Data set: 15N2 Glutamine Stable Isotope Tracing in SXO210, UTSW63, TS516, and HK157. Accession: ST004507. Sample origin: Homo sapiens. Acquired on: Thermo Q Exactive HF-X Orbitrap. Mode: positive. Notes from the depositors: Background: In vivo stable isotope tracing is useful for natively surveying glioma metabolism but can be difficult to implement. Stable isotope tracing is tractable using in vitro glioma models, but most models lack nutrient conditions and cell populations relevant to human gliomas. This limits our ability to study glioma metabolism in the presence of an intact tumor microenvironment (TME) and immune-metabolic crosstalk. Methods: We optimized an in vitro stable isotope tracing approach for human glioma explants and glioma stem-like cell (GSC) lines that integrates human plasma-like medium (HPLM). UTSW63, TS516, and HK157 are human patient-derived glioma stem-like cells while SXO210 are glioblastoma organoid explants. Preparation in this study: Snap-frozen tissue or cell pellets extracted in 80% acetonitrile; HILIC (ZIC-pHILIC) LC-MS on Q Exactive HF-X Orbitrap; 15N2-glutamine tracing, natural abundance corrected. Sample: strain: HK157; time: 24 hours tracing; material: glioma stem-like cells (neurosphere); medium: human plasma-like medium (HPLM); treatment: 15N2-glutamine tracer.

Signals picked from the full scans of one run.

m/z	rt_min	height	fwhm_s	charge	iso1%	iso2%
837.616	1.08	4.1e5	10	-	-	-
393.284	1.10	1.1e6	6	1	27	-
680.438	1.10	6.2e5	14	-	-	-
675.541	1.10	6.0e5	16	-	-	-
702.541	1.10	5.3e5	5	-	-	-
796.584	1.10	3.6e5	8	-	-	-
158.153	1.12	2.2e6	8	1	7	-
370.367	1.12	4.3e5	13	-	-	-
672.407	1.12	3.6e5	11	2	61	-
694.419	1.12	3.6e5	13	2	78	-
358.367	1.12	3.4e5	15	-	-	-
228.195	1.13	5.2e6	11	1	9	-
184.073	1.13	2.0e6	10	-	-	-
716.432	1.13	3.8e5	8	2	64	-
837.530	1.15	5.7e6	13	1	41	14
130.159	1.15	1.7e6	76	-	-	-
679.435	1.15	1.5e6	15	-	-	-
86.096	1.15	8.1e5	6	-	-	-
171.148	1.15	8.0e5	82	-	-	-
342.335	1.15	4.7e5	17	-	-	-
426.356	1.23	4.8e5	26	1	31	-
330.335	1.23	3.5e5	25	-	-	-
520.331	1.25	3.9e5	24	1	25	-
83.060	1.27	1.7e6	16	-	-	-
172.132	1.29	3.5e5	9	-	-	-
290.268	1.31	1.5e7	24	1	10	-
122.096	1.31	7.2e5	13	-	-	-
476.305	1.31	5.2e5	18	1	26	-
288.252	1.31	4.4e5	31	1	20	-
135.101	1.31	4.2e5	7	-	-	-
360.362	1.36	1.5e7	31	1	22	2
368.424	1.36	9.6e5	29	1	30	-
432.278	1.36	7.3e5	20	1	19	-
388.392	1.36	4.1e5	22	-	-	-
400.341	1.36	3.5e5	32	-	-	-
83.060	1.38	1.7e6	7	-	-	-
388.253	1.38	9.3e5	17	-	-	-
327.200	1.38	4.2e5	15	1	28	-
141.113	1.40	1.3e6	22	-	-	-
344.227	1.40	1.2e6	15	1	15	-
84.081	1.42	5.9e5	7	-	-	-
198.127	1.44	4.3e5	20	1	18	-
230.247	1.46	5.9e5	29	1	16	-
283.174	1.48	9.6e5	13	-	-	-
300.200	1.48	9.1e5	13	-	-	-
331.258	1.48	5.1e5	22	1	19	-
275.276	1.48	4.6e5	40	1	14	-
240.268	1.48	4.0e5	39	-	-	-
443.231	1.50	4.8e5	38	-	-	-
332.331	1.54	5.7e7	45	1	23	2
114.091	1.54	1.2e7	3	-	-	-
239.148	1.54	2.0e6	10	1	9	-
256.175	1.54	6.9e5	10	1	9	-
114.091	1.57	1.9e7	5	1	4	-
274.273	1.57	3.7e6	38	-	-	-
114.091	1.61	2.3e7	7	1	3	-
83.060	1.61	2.0e6	28	1	6	-
75.055	1.63	4.3e6	6	-	-	-
195.122	1.63	3.0e6	8	1	6	-
88.075	1.63	1.6e6	51	1	4	-
172.096	1.63	9.2e5	7	-	-	-
112.112	1.63	8.0e5	60	-	-	-
332.343	1.63	4.6e5	15	-	-	-
217.104	1.65	3.8e5	8	-	-	-
75.055	1.67	3.6e6	9	-	-	-
373.061	1.69	6.3e5	8	1	15	-
357.087	1.69	5.2e5	9	1	20	-
138.091	1.69	3.8e5	10	-	-	-
160.042	1.71	2.9e6	9	1	3	2
331.204	1.71	4.9e5	13	1	16	-
176.070	1.73	1.3e6	9	1	7	-
335.105	1.73	1.1e6	11	1	23	6
75.055	1.77	4.0e6	8	1	2	-
151.096	1.86	8.2e5	7	-	-	-
132.101	1.86	7.2e5	9	-	-	-
173.078	1.86	4.6e5	6	-	-	-
212.094	1.88	3.8e6	36	1	6	-
75.055	1.90	4.3e6	6	-	-	-
304.299	1.92	2.1e7	42	1	17	-
226.180	1.92	9.2e6	8	1	8	-
244.190	1.92	4.7e6	7	1	9	-
266.172	1.92	2.1e6	7	1	9	-
114.091	1.92	1.7e6	12	-	-	-
309.125	1.92	1.1e6	10	1	14	4
198.185	1.92	9.0e5	8	1	10	-
282.145	1.92	7.5e5	7	1	12	-
180.174	1.92	5.0e5	8	1	10	-
122.081	1.92	4.5e5	142	-	-	-
343.294	1.92	4.3e5	31	-	-	-
212.095	1.94	5.1e6	10	1	5	2
75.055	1.94	4.2e6	5	-	-	-
171.112	1.94	4.2e5	80	1	12	-
75.055	2.02	4.4e6	6	-	-	-
212.164	2.02	5.5e5	6	-	-	-
206.138	2.04	4.7e6	6	1	6	-
89.071	2.04	3.4e6	36	1	2	-
123.055	2.05	1.0e7	3	1	15	-
228.120	2.05	4.3e5	6	-	-	-
123.055	2.09	3.2e7	6	1	5	-
298.096	2.13	4.7e5	15	1	7	40
75.055	2.25	4.0e6	8	-	-	-
88.076	2.25	1.3e6	9	-	-	-
212.095	2.33	3.2e6	15	-	-	-
231.062	2.33	3.0e6	57	-	-	-
141.113	2.33	2.0e6	13	-	-	-
75.055	2.35	3.7e6	7	-	-	-
83.060	2.35	2.0e6	40	-	-	-
88.076	2.35	1.5e6	8	-	-	-
75.055	2.38	4.0e6	12	-	-	-
89.071	2.38	1.5e6	25	-	-	-
231.062	2.42	3.4e6	6	-	-	-
118.086	2.48	9.8e5	59	-	-	-
171.149	2.48	5.3e5	8	-	-	-
75.055	2.50	3.9e6	9	-	-	-
83.060	2.52	1.6e6	11	-	-	-
393.172	2.60	6.6e6	77	1	13	-
212.095	2.60	3.9e6	18	-	-	-
144.982	2.60	3.0e6	7	1	2	33
141.113	2.60	2.2e6	9	-	-	-
88.076	2.60	1.6e6	20	-	-	-
75.055	2.62	3.4e6	6	-	-	-
171.149	2.62	5.4e5	14	-	-	-
75.055	2.66	3.4e6	9	-	-	-
75.055	2.70	2.4e6	5	-	-	-
83.060	2.75	2.2e6	7	-	-	-
130.159	2.75	2.0e6	27	-	-	-
231.062	2.77	3.7e6	25	-	-	-
245.099	2.77	5.5e5	21	-	-	-
171.112	2.77	3.4e5	25	-	-	-
170.081	2.81	1.5e6	6	-	-	-
75.055	2.87	2.6e6	7	-	-	-
170.081	2.91	2.2e6	12	1	4	-
75.055	2.93	3.5e6	4	-	-	-
88.076	2.93	1.5e6	11	-	-	-
141.113	2.97	2.3e6	27	-	-	-
89.071	2.97	1.6e6	27	-	-	-
83.060	2.99	2.0e6	13	-	-	-
75.055	3.01	3.5e6	9	-	-	-
75.055	3.05	3.3e6	8	-	-	-
75.055	3.14	3.4e6	13	1	1	-
212.095	3.16	4.5e6	47	-	-	-
231.062	3.16	4.2e6	34	1	4	-
141.113	3.16	2.2e6	7	-	-	-
83.060	3.16	1.9e6	5	-	-	-
171.112	3.16	3.9e5	35	-	-	-
83.060	3.22	2.0e6	6	-	-	-
171.149	3.24	5.7e5	43	-	-	-
198.079	3.24	3.7e5	16	1	7	-
134.081	3.28	1.1e6	5	-	-	-
118.122	3.30	3.8e5	119	-	-	-
75.055	3.32	3.0e6	7	-	-	-
88.076	3.32	1.5e6	15	-	-	-
75.055	3.36	3.8e6	7	-	-	-
130.159	3.36	2.1e6	13	-	-	-
83.060	3.36	2.0e6	7	-	-	-
134.081	3.36	1.6e6	9	-	-	-
118.086	3.36	1.2e6	73	-	-	-
88.112	3.36	6.6e5	26	1	5	-
170.128	3.36	3.8e5	8	-	-	-
141.113	3.40	2.3e6	11	-	-	-
83.060	3.40	2.1e6	7	-	-	-
75.055	3.44	3.0e6	9	-	-	-
231.062	3.46	4.0e6	103	-	-	-
212.095	3.48	4.3e6	120	-	-	-
164.091	3.55	4.1e5	12	1	7	6
114.091	3.59	8.0e5	57	-	-	-
141.113	3.61	2.6e6	30	1	3	-
130.159	3.63	2.0e6	9	-	-	-
83.060	3.63	1.9e6	11	-	-	-
75.055	3.65	3.4e6	5	-	-	-
89.071	3.67	1.7e6	6	-	-	-
75.055	3.69	3.7e6	16	-	-	-
153.063	3.69	3.7e5	15	-	-	-
75.055	3.73	3.2e6	14	-	-	-
83.060	3.75	2.0e6	12	-	-	-
130.159	3.75	1.7e6	7	-	-	-
245.113	3.81	9.1e5	18	1	7	-
153.063	3.81	3.5e5	7	1	5	-
118.086	3.87	1.2e6	9	-	-	-
118.122	3.94	3.2e6	9	-	-	-
75.055	3.96	2.9e6	5	-	-	-
88.076	3.96	1.1e6	8	-	-	-
75.055	4.00	2.8e6	11	-	-	-
153.063	4.02	4.1e5	21	-	-	-
118.123	4.04	5.9e6	8	1	4	-
86.096	4.04	1.1e6	13	1	3	-
88.076	4.04	9.6e5	49	-	-	-
83.060	4.08	1.8e6	14	-	-	-
89.071	4.08	1.7e6	43	-	-	-
101.071	4.08	4.6e5	8	-	-	-
230.247	4.14	1.0e6	36	-	-	-
171.149	4.16	6.4e5	46	-	-	-
83.060	4.18	1.7e6	15	-	-	-
246.169	4.18	7.8e5	14	1	9	-
75.055	4.24	2.5e6	8	-	-	-
75.055	4.32	2.3e6	6	-	-	-
134.117	4.34	2.8e6	4	-	-	-
102.128	4.36	9.7e5	18	-	-	-
75.055	4.37	2.1e6	5	-	-	-
86.096	4.39	7.2e5	6	-	-	-
150.112	4.41	3.5e5	7	1	5	-
134.117	4.43	9.6e6	8	1	4	-
75.055	4.43	2.2e6	8	-	-	-
83.060	4.43	1.6e6	13	-	-	-
136.062	4.43	9.7e5	9	-	-	-
268.103	4.43	9.2e5	9	1	6	25
269.100	4.43	3.7e5	11	-	-	-
75.055	4.47	2.0e6	8	-	-	-
114.066	4.49	7.6e5	4	-	-	-
134.117	4.51	5.8e6	5	-	-	-
170.128	4.51	7.2e5	38	-	-	-
232.154	4.55	4.7e6	9	1	5	-
114.066	4.57	2.1e7	5	1	0	-
210.109	4.57	4.5e5	8	1	9	-
136.048	4.61	1.1e6	7	-	-	-
114.066	4.63	3.8e7	6	1	0	-
152.022	4.63	9.1e5	8	-	-	-
227.124	4.63	7.2e5	6	1	8	-
102.128	4.65	1.9e6	18	-	-	-
83.060	4.65	1.3e6	5	-	-	-
115.069	4.65	1.3e6	7	-	-	-
114.091	4.69	5.1e5	138	-	-	-
171.112	4.71	5.2e5	46	-	-	-
83.060	4.73	1.6e6	11	-	-	-
139.050	4.73	3.5e5	7	-	-	-
222.116	4.74	9.8e6	9	1	6	2
260.071	4.74	1.4e6	7	1	6	4
244.097	4.74	1.4e6	7	1	6	3
269.018	4.76	2.2e6	64	-	-	-
253.044	4.76	1.6e6	73	-	-	-
171.112	4.76	4.6e5	13	-	-	-
122.081	4.76	3.5e5	30	-	-	-
130.159	4.80	3.6e6	5	-	-	-
144.927	4.80	4.9e5	29	-	-	-
137.046	4.82	1.2e6	12	1	3	-
291.048	4.82	4.0e5	9	1	9	8
130.159	4.88	5.3e6	18	1	5	-
250.050	4.88	6.1e5	169	-	-	-
89.071	4.92	1.3e6	13	-	-	-
189.073	4.92	8.9e5	6	1	7	-
146.027	4.96	1.4e6	6	1	3	2
88.076	4.96	5.3e5	27	-	-	-
189.073	4.98	2.1e6	5	1	3	-
118.086	5.00	2.3e6	7	-	-	-
102.128	5.00	2.1e6	5	-	-	-
83.060	5.00	1.5e6	20	-	-	-
171.112	5.00	4.1e5	6	-	-	-
218.138	5.02	5.0e5	8	1	9	-
234.076	5.06	6.1e5	130	-	-	-
271.074	5.06	3.4e5	8	1	10	-
170.129	5.08	1.8e6	21	-	-	-
102.128	5.10	2.1e6	15	1	4	-
75.055	5.12	1.0e6	5	-	-	-
141.113	5.12	7.9e5	18	-	-	-
198.160	5.12	5.3e5	23	-	-	-
263.109	5.14	7.5e5	9	1	7	-
144.927	5.16	1.5e6	14	1	1	-
171.149	5.16	6.6e5	76	-	-	-
112.050	5.16	6.5e5	53	-	-	-
83.060	5.18	1.2e6	7	-	-	-
118.122	5.19	1.0e6	20	-	-	-
78.955	5.19	4.6e5	5	-	-	-
89.071	5.21	1.0e6	7	-	-	-
118.086	5.25	2.4e6	14	-	-	-
128.953	5.29	1.1e6	20	-	-	-
112.050	5.31	4.1e6	12	1	2	3
88.112	5.31	8.9e5	39	-	-	-
144.927	5.33	2.2e6	11	-	-	-
160.901	5.33	1.2e6	23	1	1	-
78.956	5.35	5.5e5	11	-	-	-
157.133	5.37	4.6e6	14	1	5	-
88.112	5.39	2.6e6	11	-	-	-
75.055	5.39	5.5e5	60	-	-	-
94.929	5.39	3.8e5	68	-	-	-
78.956	5.41	5.2e5	9	-	-	-
88.112	5.43	2.7e6	6	1	3	-
181.028	5.43	3.7e5	12	-	-	-
184.144	5.49	4.1e5	14	-	-	-
120.081	5.51	4.0e6	9	1	4	-
103.054	5.53	3.8e5	8	1	5	-
166.086	5.55	6.3e6	9	1	5	-
144.927	5.60	2.6e6	20	-	-	-
170.129	5.62	9.9e6	28	-	-	-
132.102	5.62	3.9e6	3	-	-	-
204.123	5.64	2.3e7	8	1	7	-
118.086	5.66	6.2e7	7	1	0	-
156.042	5.66	4.2e6	7	1	3	5
86.096	5.66	2.0e6	5	1	4	-
140.068	5.66	1.2e6	7	1	4	-
85.028	5.66	4.9e5	8	-	-	-
118.086	5.68	6.0e7	6	1	0	-
132.102	5.68	7.4e6	6	1	3	1
119.089	5.68	2.9e6	8	1	1	-
74.096	5.68	2.2e6	8	1	3	-
176.139	5.68	1.2e6	8	1	7	-
111.091	5.68	9.6e5	29	1	5	-
133.098	5.68	8.7e5	8	1	7	-
78.955	5.68	5.7e5	20	-	-	-
335.105	5.70	6.4e5	9	1	14	-
165.050	5.72	7.9e5	21	-	-	-
171.131	5.72	4.3e5	26	-	-	-
220.117	5.74	5.7e5	8	1	7	-
128.953	5.76	1.8e6	33	-	-	-
160.901	5.76	1.6e6	30	-	-	-
144.927	5.78	2.9e6	11	-	-	-
140.001	5.82	3.4e5	20	-	-	-
104.992	5.84	1.3e6	37	-	-	-
78.956	5.84	4.6e5	8	-	-	-
107.967	5.92	1.4e6	9	-	-	-
86.096	5.92	1.2e6	9	-	-	-
123.941	5.92	8.2e5	9	-	-	-
139.914	5.92	7.3e5	9	-	-	-
171.149	5.94	5.5e5	134	-	-	-
118.086	5.96	2.9e6	7	-	-	-
83.060	5.96	1.6e6	21	-	-	-
181.028	6.05	1.7e6	23	-	-	-
128.953	6.07	2.0e6	9	-	-	-
160.901	6.07	1.8e6	14	1	1	-
118.122	6.09	4.4e6	5	-	-	-
78.955	6.09	5.3e5	12	-	-	-
188.070	6.13	1.1e6	9	1	9	-
205.097	6.13	9.5e5	9	1	7	-
118.086	6.15	2.6e6	18	-	-	-
150.058	6.19	7.1e5	7	-	-	-
100.112	6.25	8.9e5	12	1	4	-
118.122	6.27	2.8e7	8	1	0	-
144.927	6.27	3.6e6	30	-	-	-
128.953	6.27	2.3e6	21	-	-	-
119.126	6.27	1.6e6	8	-	-	-
83.060	6.27	1.2e6	8	-	-	-
104.992	6.29	1.7e6	9	-	-	-
129.102	6.29	5.0e5	7	1	3	-
118.123	6.33	2.5e7	7	1	0	-
160.901	6.33	2.0e6	18	-	-	-
140.002	6.37	6.8e5	33	-	-	-
353.115	6.37	3.4e5	9	1	15	-
104.992	6.38	1.7e6	4	-	-	-
78.955	6.38	5.8e5	56	-	-	-
116.071	6.42	6.2e6	4	-	-	-
128.953	6.42	2.2e6	8	-	-	-
104.992	6.44	1.6e6	9	-	-	-
88.075	6.44	5.9e5	83	-	-	-
116.070	6.48	6.2e7	3	1	5	1
117.068	6.48	8.6e6	3	1	4	-
118.086	6.48	5.5e6	14	1	3	-
160.034	6.48	1.1e6	3	-	-	-
70.065	6.50	6.2e5	6	1	9	-
116.070	6.52	1.2e8	5	1	3	-
118.086	6.52	6.5e6	9	1	2	-
250.050	6.52	2.4e6	7	1	5	4
212.095	6.52	2.1e6	74	-	-	-
160.034	6.52	1.9e6	5	1	2	-
72.081	6.52	8.3e5	8	-	-	-
269.017	6.52	5.0e5	8	1	10	9
176.008	6.52	4.4e5	9	-	-	-
72.081	6.52	3.4e5	7	-	-	-
71.062	6.54	6.5e5	8	-	-	-
116.070	6.56	1.0e8	7	1	6	-
117.067	6.56	1.5e7	7	1	2	-
198.087	6.56	9.8e5	8	1	9	-
122.081	6.66	6.1e5	21	-	-	-
277.061	6.68	6.1e6	7	1	4	3
299.043	6.68	2.5e6	8	1	7	4
239.106	6.70	2.9e7	8	1	6	3
261.087	6.70	8.1e6	8	1	6	2
283.069	6.70	2.4e6	8	1	6	3
297.158	6.70	1.9e6	7	1	8	3
315.016	6.70	4.4e5	8	1	8	15
499.185	6.70	4.3e5	6	1	23	-
170.128	6.75	1.9e6	10	-	-	-
104.992	6.75	1.5e6	14	-	-	-
88.112	6.75	4.2e5	9	1	5	-
144.927	6.77	2.9e6	7	-	-	-
165.051	6.77	2.1e6	20	1	8	8
183.061	6.77	4.4e5	73	1	9	-
181.028	6.79	2.6e6	22	1	4	-
140.001	6.79	7.8e5	16	1	3	-
128.953	6.81	2.0e6	23	-	-	-
162.112	6.83	6.3e7	8	1	7	-
144.927	6.83	3.1e6	16	-	-	-
146.117	6.87	4.3e5	8	1	9	-
162.117	6.87	3.7e5	7	-	-	-
182.081	6.91	2.3e6	8	1	6	-
122.081	6.91	9.5e5	5	-	-	-
139.050	6.91	3.4e5	6	-	-	-
136.075	6.91	3.4e5	8	1	9	-
147.076	6.95	3.8e5	11	-	-	-
89.071	6.97	8.4e5	5	-	-	-
118.086	7.11	1.8e6	6	-	-	-
122.081	7.11	1.6e6	5	-	-	-
104.070	7.11	1.5e6	8	1	2	-
89.071	7.13	9.2e5	9	1	2	-
100.112	7.15	1.5e6	4	-	-	-
100.112	7.20	1.1e7	6	1	5	-
198.089	7.22	8.5e7	7	1	6	-
257.137	7.22	4.3e6	6	1	5	-
220.070	7.22	4.1e6	7	1	5	-
256.141	7.22	2.3e6	7	1	7	10
236.044	7.22	2.0e6	7	1	4	6
258.026	7.22	8.0e5	7	1	5	4
